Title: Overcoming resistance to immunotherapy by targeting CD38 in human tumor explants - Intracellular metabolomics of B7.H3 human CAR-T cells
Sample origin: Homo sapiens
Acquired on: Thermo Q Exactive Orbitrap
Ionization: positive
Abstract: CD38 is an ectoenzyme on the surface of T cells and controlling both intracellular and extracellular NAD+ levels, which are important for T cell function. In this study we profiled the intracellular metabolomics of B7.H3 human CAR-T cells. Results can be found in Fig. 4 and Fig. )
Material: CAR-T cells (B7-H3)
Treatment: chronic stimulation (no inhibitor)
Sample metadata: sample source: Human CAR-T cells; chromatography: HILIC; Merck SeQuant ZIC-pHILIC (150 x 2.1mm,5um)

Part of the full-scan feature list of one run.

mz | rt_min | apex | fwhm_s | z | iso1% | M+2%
187.072 | 4.43 | 9.9e5 | 14 | - | - | -
137.059 | 4.43 | 3.9e5 | 12 | - | - | -
172.085 | 4.43 | 2.8e5 | 9 | - | - | -
107.061 | 4.45 | 1.4e6 | 19 | - | - | -
180.067 | 4.45 | 2.9e5 | 15 | - | - | -
160.043 | 4.45 | 2.4e5 | 23 | - | - | -
254.114 | 4.47 | 7.7e5 | 27 | - | - | -
144.079 | 4.47 | 6.8e5 | 14 | - | - | -
375.099 | 4.47 | 5.6e5 | 57 | - | - | -
143.076 | 4.47 | 5.5e5 | 6 | - | - | -
277.130 | 4.47 | 4.1e5 | 25 | - | - | -
198.124 | 4.47 | 3.0e5 | 39 | - | - | -
156.139 | 4.47 | 2.4e5 | 14 | - | - | -
296.100 | 4.47 | 2.4e5 | 29 | - | - | -
230.066 | 4.49 | 1.6e6 | 12 | - | - | -
200.103 | 4.49 | 9.6e5 | 21 | - | - | -
202.071 | 4.49 | 8.6e5 | 8 | - | - | -
261.048 | 4.49 | 3.0e5 | 25 | - | - | -
165.122 | 4.49 | 2.8e5 | 9 | - | - | -
218.154 | 4.49 | 2.8e5 | 9 | - | - | -
217.082 | 4.51 | 1.4e6 | 20 | - | - | -
192.077 | 4.51 | 4.2e5 | 12 | - | - | -
247.115 | 4.51 | 2.7e5 | 14 | - | - | -
219.136 | 4.53 | 4.3e5 | 20 | - | - | -
182.129 | 4.55 | 2.2e6 | 12 | 1 | 10 | -
148.087 | 4.55 | 1.5e6 | 12 | - | - | -
137.082 | 4.55 | 1.5e6 | 7 | - | - | -
85.076 | 4.55 | 1.3e6 | 5 | - | - | -
261.108 | 4.55 | 1.2e6 | 24 | - | - | -
115.087 | 4.55 | 8.6e5 | 10 | - | - | -
155.093 | 4.55 | 5.8e5 | 8 | - | - | -
468.136 | 4.55 | 5.7e5 | 15 | - | - | -
282.109 | 4.55 | 4.5e5 | 14 | - | - | -
178.109 | 4.55 | 4.3e5 | 17 | - | - | -
168.150 | 4.55 | 3.1e5 | 29 | - | - | -
300.119 | 4.55 | 2.7e5 | 24 | - | - | -
89.071 | 4.55 | 2.6e5 | 9 | - | - | -
232.119 | 4.55 | 2.5e5 | 8 | - | - | -
115.070 | 4.57 | 2.1e6 | 6 | - | - | -
269.098 | 4.57 | 4.5e5 | 20 | - | - | -
117.080 | 4.57 | 3.5e5 | 8 | - | - | -
376.114 | 4.57 | 3.4e5 | 32 | - | - | -
321.120 | 4.57 | 3.1e5 | 21 | - | - | -
236.103 | 4.57 | 3.1e5 | 34 | - | - | -
117.090 | 4.59 | 5.3e5 | 14 | - | - | -
116.079 | 4.59 | 5.2e5 | 13 | - | - | -
180.024 | 4.59 | 3.8e5 | 13 | - | - | -
308.125 | 4.59 | 3.2e5 | 22 | - | - | -
258.170 | 4.59 | 3.0e5 | 13 | - | - | -
310.129 | 4.59 | 2.9e5 | 36 | - | - | -
134.072 | 4.59 | 2.7e5 | 19 | - | - | -
236.151 | 4.59 | 2.6e5 | 22 | - | - | -
226.069 | 4.59 | 2.5e5 | 13 | - | - | -
222.088 | 4.59 | 2.5e5 | 36 | - | - | -
402.115 | 4.61 | 2.1e6 | 10 | 1 | 22 | -
162.113 | 4.61 | 9.0e5 | 23 | - | - | -
115.063 | 4.61 | 6.5e5 | 13 | - | - | -
289.069 | 4.61 | 5.5e5 | 21 | - | - | -
166.073 | 4.61 | 5.1e5 | 16 | - | - | -
139.067 | 4.61 | 4.9e5 | 13 | - | - | -
85.028 | 4.61 | 4.5e5 | 23 | - | - | -
136.048 | 4.61 | 3.8e5 | 13 | - | - | -
233.163 | 4.63 | 6.9e5 | 9 | - | - | -
230.145 | 4.63 | 6.4e5 | 8 | - | - | -
112.112 | 4.63 | 5.3e5 | 146 | - | - | -
320.098 | 4.63 | 3.1e5 | 22 | - | - | -
410.120 | 4.63 | 2.6e5 | 16 | - | - | -
292.063 | 4.63 | 2.4e5 | 23 | - | - | -
327.012 | 4.65 | 1.7e6 | 22 | 1 | 16 | -
334.114 | 4.65 | 1.3e6 | 19 | 1 | 20 | -
328.140 | 4.65 | 5.6e5 | 29 | - | - | -
500.152 | 4.65 | 3.2e5 | 14 | - | - | -
221.122 | 4.65 | 2.4e5 | 35 | - | - | -
328.173 | 4.65 | 2.4e5 | 13 | - | - | -
120.081 | 4.67 | 2.2e6 | 5 | - | - | -
352.064 | 4.67 | 1.2e6 | 15 | 1 | 17 | -
300.069 | 4.67 | 6.9e5 | 15 | - | - | -
437.113 | 4.67 | 5.6e5 | 12 | - | - | -
197.092 | 4.67 | 5.5e5 | 28 | - | - | -
117.082 | 4.67 | 4.2e5 | 12 | - | - | -
113.023 | 4.67 | 2.9e5 | 24 | - | - | -
85.076 | 4.69 | 2.1e6 | 5 | - | - | -
392.119 | 4.69 | 2.0e6 | 21 | 1 | 16 | -
103.087 | 4.69 | 1.2e6 | 14 | - | - | -
118.082 | 4.69 | 9.3e5 | 15 | - | - | -
271.045 | 4.69 | 5.5e5 | 19 | - | - | -
289.073 | 4.70 | 7.1e5 | 23 | - | - | -
306.082 | 4.70 | 4.9e5 | 23 | - | - | -
272.076 | 4.70 | 3.9e5 | 24 | - | - | -
193.084 | 4.70 | 3.4e5 | 15 | - | - | -
220.118 | 4.72 | 2.1e6 | 42 | - | - | -
229.109 | 4.72 | 8.1e5 | 24 | - | - | -
289.042 | 4.72 | 6.7e5 | 14 | - | - | -
194.104 | 4.72 | 4.6e5 | 8 | - | - | -
235.069 | 4.72 | 3.5e5 | 22 | - | - | -
208.120 | 4.72 | 3.4e5 | 12 | - | - | -
347.078 | 4.72 | 2.7e5 | 85 | - | - | -
221.104 | 4.72 | 2.4e5 | 13 | - | - | -
241.155 | 4.74 | 1.6e6 | 30 | - | - | -
195.077 | 4.74 | 1.6e6 | 26 | - | - | -
155.045 | 4.74 | 9.1e5 | 31 | - | - | -
270.109 | 4.74 | 6.4e5 | 16 | - | - | -
255.109 | 4.74 | 3.6e5 | 20 | - | - | -
243.050 | 4.74 | 3.4e5 | 30 | - | - | -
176.103 | 4.74 | 3.1e5 | 15 | - | - | -
333.020 | 4.74 | 2.6e5 | 20 | - | - | -
295.140 | 4.76 | 4.2e5 | 29 | - | - | -
161.082 | 4.76 | 3.3e5 | 8 | - | - | -
131.082 | 4.76 | 2.5e5 | 12 | - | - | -
85.076 | 4.78 | 1.3e6 | 6 | - | - | -
146.081 | 4.78 | 6.0e5 | 48 | - | - | -
200.093 | 4.78 | 2.6e5 | 42 | - | - | -
88.076 | 4.80 | 1.5e6 | 8 | - | - | -
154.045 | 4.80 | 2.4e5 | 136 | - | - | -
245.113 | 4.82 | 2.2e6 | 22 | 1 | 15 | -
305.077 | 4.82 | 8.0e5 | 22 | - | - | -
187.098 | 4.82 | 2.4e5 | 28 | - | - | -
176.105 | 4.86 | 9.1e5 | 12 | - | - | -
256.093 | 4.86 | 6.3e5 | 74 | - | - | -
248.151 | 4.88 | 2.0e6 | 17 | 1 | 15 | -
278.114 | 4.88 | 1.9e6 | 21 | 1 | 16 | -
229.082 | 4.88 | 1.8e6 | 41 | - | - | -
158.090 | 4.88 | 1.2e6 | 14 | - | - | -
463.159 | 4.88 | 7.6e5 | 15 | - | - | -
178.118 | 4.88 | 6.9e5 | 17 | - | - | -
309.127 | 4.88 | 6.7e5 | 52 | - | - | -
231.124 | 4.88 | 6.5e5 | 17 | - | - | -
174.107 | 4.88 | 5.2e5 | 12 | - | - | -
220.077 | 4.88 | 4.1e5 | 14 | - | - | -
149.060 | 4.88 | 3.4e5 | 14 | - | - | -
229.200 | 4.88 | 3.0e5 | 58 | - | - | -
338.342 | 4.88 | 2.7e5 | 171 | - | - | -
178.087 | 4.88 | 2.4e5 | 17 | - | - | -
124.085 | 4.90 | 1.8e6 | 13 | - | - | -
152.108 | 4.90 | 1.5e6 | 15 | - | - | -
103.054 | 4.90 | 1.2e6 | 14 | - | - | -
229.155 | 4.90 | 6.0e5 | 23 | - | - | -
414.246 | 4.90 | 4.6e5 | 15 | - | - | -
144.081 | 4.90 | 4.4e5 | 14 | - | - | -
270.133 | 4.90 | 3.6e5 | 14 | - | - | -
110.078 | 4.90 | 3.3e5 | 14 | - | - | -
245.096 | 4.90 | 3.0e5 | 29 | - | - | -
355.113 | 4.90 | 2.8e5 | 49 | - | - | -
107.049 | 4.90 | 2.6e5 | 9 | - | - | -
209.060 | 4.90 | 2.6e5 | 27 | - | - | -
226.083 | 4.90 | 2.5e5 | 24 | - | - | -
140.080 | 4.92 | 1.1e6 | 13 | - | - | -
118.065 | 4.92 | 9.7e5 | 16 | - | - | -
114.073 | 4.92 | 9.5e5 | 14 | - | - | -
199.117 | 4.92 | 7.4e5 | 15 | - | - | -
226.180 | 4.92 | 3.3e5 | 164 | - | - | -
131.049 | 4.92 | 3.2e5 | 14 | - | - | -
190.087 | 4.92 | 2.7e5 | 14 | - | - | -
322.104 | 4.92 | 2.5e5 | 13 | - | - | -
287.088 | 4.94 | 1.9e6 | 38 | 1 | 13 | -
176.122 | 4.94 | 9.9e5 | 17 | - | - | -
217.140 | 4.94 | 9.2e5 | 14 | - | - | -
169.085 | 4.94 | 8.7e5 | 16 | - | - | -
176.120 | 4.94 | 8.4e5 | 15 | - | - | -
176.124 | 4.94 | 5.0e5 | 13 | - | - | -
129.109 | 4.94 | 4.9e5 | 15 | - | - | -
337.114 | 4.94 | 3.6e5 | 35 | - | - | -
177.120 | 4.94 | 2.8e5 | 8 | - | - | -
158.045 | 4.96 | 9.8e5 | 15 | - | - | -
290.087 | 4.96 | 8.6e5 | 79 | - | - | -
129.110 | 4.96 | 6.2e5 | 16 | - | - | -
186.088 | 4.96 | 4.1e5 | 20 | - | - | -
129.101 | 4.96 | 3.6e5 | 8 | - | - | -
176.051 | 4.96 | 3.5e5 | 14 | - | - | -
203.220 | 4.96 | 2.7e5 | 39 | - | - | -
286.188 | 4.96 | 2.4e5 | 15 | - | - | -
103.087 | 4.98 | 1.8e6 | 7 | - | - | -
136.087 | 4.98 | 1.7e6 | 5 | - | - | -
179.093 | 4.98 | 1.6e6 | 5 | - | - | -
163.098 | 4.98 | 1.6e6 | 5 | - | - | -
193.109 | 4.98 | 1.5e6 | 22 | - | - | -
175.098 | 4.98 | 1.4e6 | 5 | - | - | -
149.082 | 4.98 | 1.3e6 | 5 | - | - | -
217.120 | 4.98 | 1.3e6 | 6 | - | - | -
169.109 | 4.98 | 1.1e6 | 7 | - | - | -
123.067 | 4.98 | 1.1e6 | 10 | - | - | -
155.093 | 4.98 | 1.0e6 | 7 | - | - | -
181.109 | 4.98 | 1.0e6 | 6 | - | - | -
126.103 | 4.98 | 1.0e6 | 5 | - | - | -
232.119 | 4.98 | 9.8e5 | 6 | - | - | -
202.109 | 4.98 | 9.6e5 | 5 | - | - | -
206.104 | 4.98 | 9.4e5 | 12 | - | - | -
205.109 | 4.98 | 9.0e5 | 5 | - | - | -
138.103 | 4.98 | 8.9e5 | 5 | - | - | -
164.093 | 4.98 | 8.8e5 | 5 | - | - | -
170.093 | 4.98 | 8.8e5 | 6 | - | - | -
165.078 | 4.98 | 8.3e5 | 5 | - | - | -
150.103 | 4.98 | 8.2e5 | 5 | - | - | -
191.093 | 4.98 | 8.1e5 | 5 | - | - | -
178.109 | 4.98 | 8.0e5 | 7 | - | - | -
189.114 | 4.98 | 6.9e5 | 10 | - | - | -
115.087 | 4.98 | 6.2e5 | 12 | - | - | -
117.066 | 4.98 | 5.9e5 | 6 | - | - | -
250.192 | 4.98 | 5.5e5 | 22 | - | - | -
256.130 | 4.98 | 5.4e5 | 20 | - | - | -
234.135 | 4.98 | 5.1e5 | 8 | - | - | -
284.125 | 4.98 | 4.7e5 | 43 | - | - | -
235.119 | 4.98 | 4.3e5 | 10 | - | - | -
229.120 | 4.98 | 4.3e5 | 10 | - | - | -
201.114 | 4.98 | 3.7e5 | 12 | - | - | -
242.077 | 4.98 | 3.4e5 | 27 | - | - | -
127.098 | 4.98 | 3.3e5 | 17 | - | - | -
272.125 | 4.98 | 3.2e5 | 27 | - | - | -
262.130 | 4.98 | 3.2e5 | 6 | - | - | -
228.124 | 4.98 | 3.2e5 | 12 | - | - | -
222.098 | 4.98 | 2.9e5 | 10 | - | - | -
257.150 | 4.98 | 2.9e5 | 27 | - | - | -
202.130 | 4.98 | 2.5e5 | 9 | - | - | -
135.056 | 4.98 | 2.5e5 | 8 | - | - | -
111.092 | 4.99 | 7.7e5 | 6 | - | - | -
140.107 | 5.03 | 1.6e6 | 5 | - | - | -
103.087 | 5.07 | 1.8e6 | 5 | - | - | -
303.100 | 5.07 | 3.3e5 | 48 | - | - | -
291.082 | 5.07 | 2.5e5 | 8 | - | - | -
242.114 | 5.09 | 1.8e6 | 35 | - | - | -
437.081 | 5.09 | 4.5e5 | 41 | - | - | -
171.077 | 5.11 | 2.2e6 | 24 | 1 | 9 | -
189.074 | 5.11 | 1.1e6 | 16 | - | - | -
199.072 | 5.11 | 9.5e5 | 17 | - | - | -
158.064 | 5.11 | 7.9e5 | 34 | - | - | -
257.094 | 5.11 | 4.1e5 | 30 | - | - | -
105.074 | 5.11 | 3.8e5 | 41 | - | - | -
185.083 | 5.11 | 3.0e5 | 6 | - | - | -
120.102 | 5.13 | 3.9e5 | 13 | - | - | -
148.056 | 5.13 | 3.0e5 | 6 | - | - | -
312.119 | 5.13 | 2.7e5 | 91 | - | - | -
158.110 | 5.13 | 2.6e5 | 8 | - | - | -
168.066 | 5.15 | 6.2e5 | 31 | - | - | -
158.124 | 5.15 | 3.5e5 | 13 | - | - | -
185.101 | 5.15 | 3.0e5 | 23 | - | - | -
294.155 | 5.17 | 2.3e6 | 39 | - | - | -
252.034 | 5.17 | 1.7e6 | 57 | - | - | -
292.122 | 5.17 | 1.2e6 | 20 | - | - | -
226.069 | 5.17 | 6.8e5 | 15 | - | - | -
331.131 | 5.17 | 6.0e5 | 10 | - | - | -
185.084 | 5.17 | 4.1e5 | 17 | - | - | -
231.086 | 5.17 | 3.5e5 | 19 | - | - | -
206.066 | 5.17 | 2.7e5 | 120 | - | - | -
123.081 | 5.19 | 1.4e6 | 16 | - | - | -
127.050 | 5.19 | 1.2e6 | 27 | - | - | -
276.145 | 5.19 | 1.0e6 | 38 | - | - | -
248.094 | 5.19 | 1.0e6 | 14 | - | - | -
273.119 | 5.19 | 9.2e5 | 16 | - | - | -
138.055 | 5.19 | 9.0e5 | 24 | - | - | -
202.095 | 5.19 | 7.5e5 | 21 | - | - | -
313.092 | 5.19 | 7.3e5 | 10 | - | - | -
282.119 | 5.19 | 5.0e5 | 31 | - | - | -
251.038 | 5.19 | 4.9e5 | 50 | - | - | -
285.072 | 5.19 | 4.1e5 | 39 | - | - | -
244.082 | 5.19 | 3.3e5 | 95 | - | - | -
416.102 | 5.19 | 3.1e5 | 36 | - | - | -
287.141 | 5.19 | 2.9e5 | 8 | - | - | -
395.093 | 5.19 | 2.7e5 | 21 | - | - | -
138.103 | 5.21 | 2.4e6 | 5 | - | - | -
165.077 | 5.21 | 2.4e6 | 6 | - | - | -
89.071 | 5.21 | 2.4e6 | 5 | - | - | -
150.103 | 5.21 | 2.3e6 | 5 | - | - | -
207.124 | 5.21 | 2.3e6 | 5 | - | - | -
208.120 | 5.21 | 2.2e6 | 12 | - | - | -
209.104 | 5.21 | 2.1e6 | 5 | - | - | -
175.098 | 5.21 | 2.1e6 | 5 | - | - | -
99.055 | 5.21 | 2.1e6 | 5 | - | - | -
164.093 | 5.21 | 2.1e6 | 5 | - | - | -
206.104 | 5.21 | 2.1e6 | 5 | - | - | -
220.120 | 5.21 | 2.0e6 | 5 | - | - | -
182.093 | 5.21 | 2.0e6 | 5 | - | - | -
153.077 | 5.21 | 2.0e6 | 5 | - | - | -
177.114 | 5.21 | 1.9e6 | 5 | - | - | -
183.088 | 5.21 | 1.9e6 | 10 | - | - | -
205.109 | 5.21 | 1.8e6 | 5 | - | - | -
142.061 | 5.21 | 1.8e6 | 7 | - | - | -
123.056 | 5.21 | 1.8e6 | 23 | - | - | -
164.082 | 5.21 | 1.8e6 | 5 | - | - | -
191.093 | 5.21 | 1.8e6 | 5 | - | - | -
87.055 | 5.21 | 1.7e6 | 5 | - | - | -
223.119 | 5.21 | 1.7e6 | 8 | - | - | -
195.088 | 5.21 | 1.7e6 | 5 | - | - | -
178.109 | 5.21 | 1.7e6 | 6 | - | - | -
211.119 | 5.21 | 1.6e6 | 5 | - | - | -
172.108 | 5.21 | 1.6e6 | 6 | - | - | -
168.077 | 5.21 | 1.6e6 | 5 | - | - | -
139.087 | 5.21 | 1.6e6 | 5 | - | - | -
185.103 | 5.21 | 1.5e6 | 7 | - | - | -
202.109 | 5.21 | 1.5e6 | 5 | - | - | -
196.109 | 5.21 | 1.4e6 | 5 | - | - | -
218.104 | 5.21 | 1.4e6 | 5 | - | - | -
217.120 | 5.21 | 1.4e6 | 9 | - | - | -
195.124 | 5.21 | 1.4e6 | 5 | - | - | -
95.061 | 5.21 | 1.4e6 | 7 | - | - | -
178.098 | 5.21 | 1.4e6 | 5 | - | - | -
109.076 | 5.21 | 1.3e6 | 5 | - | - | -
180.113 | 5.21 | 1.3e6 | 8 | - | - | -
232.094 | 5.21 | 1.2e6 | 5 | - | - | -
200.103 | 5.21 | 1.2e6 | 24 | - | - | -
234.135 | 5.21 | 1.2e6 | 7 | - | - | -
156.113 | 5.21 | 1.2e6 | 8 | - | - | -
247.130 | 5.21 | 1.1e6 | 13 | - | - | -
161.083 | 5.21 | 1.1e6 | 8 | - | - | -
189.114 | 5.21 | 1.1e6 | 6 | - | - | -
189.087 | 5.21 | 1.1e6 | 36 | - | - | -
157.097 | 5.21 | 1.0e6 | 8 | - | - | -
186.089 | 5.21 | 1.0e6 | 6 | - | - | -
246.135 | 5.21 | 9.8e5 | 5 | - | - | -
134.072 | 5.21 | 9.8e5 | 5 | - | - | -
117.102 | 5.21 | 9.7e5 | 5 | - | - | -
180.077 | 5.21 | 9.6e5 | 5 | - | - | -
262.165 | 5.21 | 9.6e5 | 21 | - | - | -
221.104 | 5.21 | 9.5e5 | 8 | - | - | -
233.115 | 5.21 | 9.5e5 | 13 | - | - | -
234.098 | 5.21 | 9.3e5 | 57 | - | - | -
216.125 | 5.21 | 9.1e5 | 10 | - | - | -
225.135 | 5.21 | 8.6e5 | 5 | - | - | -
217.082 | 5.21 | 8.4e5 | 6 | - | - | -
114.055 | 5.21 | 8.2e5 | 7 | - | - | -
154.061 | 5.21 | 8.1e5 | 3 | - | - | -
219.099 | 5.21 | 8.1e5 | 5 | - | - | -
252.109 | 5.21 | 8.0e5 | 6 | - | - | -
169.097 | 5.21 | 7.9e5 | 5 | - | - | -
219.124 | 5.21 | 7.8e5 | 9 | - | - | -
251.124 | 5.21 | 7.8e5 | 21 | - | - | -
177.077 | 5.21 | 7.7e5 | 7 | - | - | -
135.067 | 5.21 | 7.4e5 | 6 | - | - | -
244.120 | 5.21 | 7.1e5 | 6 | - | - | -
159.077 | 5.21 | 7.1e5 | 8 | - | - | -
233.102 | 5.21 | 7.0e5 | 21 | - | - | -
208.109 | 5.21 | 6.7e5 | 5 | - | - | -
224.103 | 5.21 | 6.6e5 | 7 | - | - | -
175.072 | 5.21 | 6.6e5 | 21 | - | - | -
240.098 | 5.21 | 6.5e5 | 37 | - | - | -
125.108 | 5.21 | 6.4e5 | 5 | - | - | -
172.072 | 5.21 | 6.4e5 | 8 | - | - | -
121.076 | 5.21 | 6.3e5 | 5 | - | - | -
214.083 | 5.21 | 6.2e5 | 9 | - | - | -
240.109 | 5.21 | 6.0e5 | 6 | - | - | -
153.103 | 5.21 | 5.7e5 | 8 | - | - | -
264.109 | 5.21 | 5.7e5 | 6 | - | - | -
100.039 | 5.21 | 5.6e5 | 7 | - | - | -
100.076 | 5.21 | 5.6e5 | 14 | - | - | -
279.159 | 5.21 | 5.4e5 | 16 | - | - | -
115.123 | 5.21 | 5.1e5 | 6 | - | - | -
123.092 | 5.21 | 5.0e5 | 6 | - | - | -
249.135 | 5.21 | 4.7e5 | 17 | - | - | -
255.145 | 5.21 | 4.6e5 | 6 | - | - | -
84.045 | 5.21 | 4.5e5 | 23 | - | - | -
257.114 | 5.21 | 4.4e5 | 7 | - | - | -
313.151 | 5.21 | 4.3e5 | 8 | - | - | -
265.104 | 5.21 | 4.0e5 | 13 | - | - | -
159.114 | 5.21 | 3.9e5 | 9 | - | - | -
258.135 | 5.21 | 3.8e5 | 7 | - | - | -
255.098 | 5.21 | 3.4e5 | 70 | - | - | -
273.109 | 5.21 | 3.3e5 | 41 | - | - | -
260.151 | 5.21 | 3.3e5 | 5 | - | - | -
174.057 | 5.23 | 4.5e5 | 59 | - | - | -
142.074 | 5.23 | 3.5e5 | 22 | - | - | -
414.122 | 5.23 | 3.2e5 | 9 | - | - | -
413.125 | 5.23 | 3.1e5 | 7 | - | - | -
159.028 | 5.25 | 1.9e6 | 16 | - | - | -
314.088 | 5.25 | 1.4e6 | 12 | - | - | -
210.115 | 5.25 | 6.4e5 | 10 | - | - | -
310.148 | 5.25 | 4.6e5 | 9 | - | - | -
285.126 | 5.25 | 4.3e5 | 10 | - | - | -
295.158 | 5.25 | 3.1e5 | 38 | - | - | -
200.056 | 5.25 | 2.7e5 | 73 | - | - | -
103.039 | 5.25 | 2.6e5 | 49 | - | - | -
293.124 | 5.25 | 2.5e5 | 31 | - | - | -
166.050 | 5.25 | 2.4e5 | 23 | - | - | -
203.103 | 5.27 | 1.7e6 | 26 | - | - | -
224.053 | 5.27 | 5.6e5 | 16 | - | - | -
184.061 | 5.27 | 4.4e5 | 39 | - | - | -
148.054 | 5.27 | 4.4e5 | 51 | - | - | -
173.084 | 5.29 | 7.6e5 | 7 | - | - | -
185.086 | 5.29 | 2.8e5 | 8 | - | - | -
302.135 | 5.30 | 7.8e5 | 24 | - | - | -
273.126 | 5.32 | 1.6e6 | 13 | - | - | -
272.130 | 5.32 | 3.7e5 | 9 | - | - | -
228.135 | 5.32 | 2.8e5 | 19 | - | - | -
138.043 | 5.32 | 2.6e5 | 17 | - | - | -
334.075 | 5.32 | 2.5e5 | 26 | - | - | -
247.093 | 5.34 | 1.7e6 | 21 | - | - | -
266.105 | 5.34 | 5.5e5 | 9 | - | - | -
108.068 | 5.34 | 5.5e5 | 17 | - | - | -
261.121 | 5.34 | 4.3e5 | 77 | - | - | -
148.067 | 5.34 | 4.0e5 | 31 | - | - | -
456.155 | 5.34 | 3.7e5 | 30 | - | - | -
173.031 | 5.34 | 3.2e5 | 16 | - | - | -
176.092 | 5.36 | 1.5e6 | 37 | - | - | -
415.099 | 5.36 | 1.4e6 | 42 | - | - | -
124.040 | 5.36 | 7.6e5 | 17 | - | - | -
160.061 | 5.36 | 5.9e5 | 24 | - | - | -
253.080 | 5.36 | 5.3e5 | 24 | - | - | -
370.078 | 5.36 | 2.8e5 | 7 | - | - | -
174.090 | 5.38 | 1.1e6 | 15 | - | - | -
335.072 | 5.38 | 7.7e5 | 33 | - | - | -
251.070 | 5.38 | 6.2e5 | 15 | - | - | -
146.154 | 5.38 | 4.1e5 | 261 | - | - | -
